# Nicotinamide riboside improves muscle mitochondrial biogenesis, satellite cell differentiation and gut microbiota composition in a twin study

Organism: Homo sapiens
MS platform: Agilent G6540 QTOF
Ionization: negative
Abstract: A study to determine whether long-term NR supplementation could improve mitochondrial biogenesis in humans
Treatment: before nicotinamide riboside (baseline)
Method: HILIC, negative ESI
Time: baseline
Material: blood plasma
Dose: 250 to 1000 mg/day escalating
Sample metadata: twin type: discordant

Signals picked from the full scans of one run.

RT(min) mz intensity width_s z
0.47 911.005 1.0e3 4 -
0.47 899.003 1.0e3 28 -
0.47 248.996 1.0e3 7 -
0.48 973.009 1.4e3 15 -
0.48 869.006 1.2e3 30 -
0.48 975.012 1.1e3 9 -
0.48 909.007 1.1e3 37 -
0.48 897.007 1.1e3 20 -
0.48 903.009 1.1e3 34 -
0.48 1025.008 1.1e3 12 -
0.48 935.006 1.1e3 32 -
0.48 873.002 1.0e3 5 -
0.48 999.009 9.9e2 8 -
0.48 963.014 9.9e2 6 -
0.49 242.991 1.3e3 7 -
0.49 861.011 1.2e3 21 -
0.49 949.005 1.1e3 13 -
0.49 951.007 1.1e3 23 -
0.49 971.012 9.5e2 21 -
0.50 410.995 1.4e3 26 -
0.50 859.007 1.2e3 54 -
0.50 236.984 1.2e3 9 -
0.50 851.003 1.1e3 25 -
0.50 240.989 9.1e2 4 -
0.51 352.997 1.4e3 2 -
0.51 530.996 1.4e3 6 -
0.51 223.002 1.3e3 5 -
0.51 837.010 1.1e3 20 -
0.51 957.008 1.0e3 37 -
0.52 1007.010 9.6e2 32 -
0.52 881.004 9.2e2 23 -
0.54 370.991 1.4e3 3 -
0.54 733.000 1.4e3 28 -
0.54 760.999 1.2e3 7 -
0.55 302.989 1.4e3 12 -
0.55 911.014 9.2e2 3 -
0.56 380.999 1.4e3 4 -
0.58 735.010 1.1e3 6 -
0.58 980.996 9.5e2 12 -
0.61 478.994 1.2e3 4 -
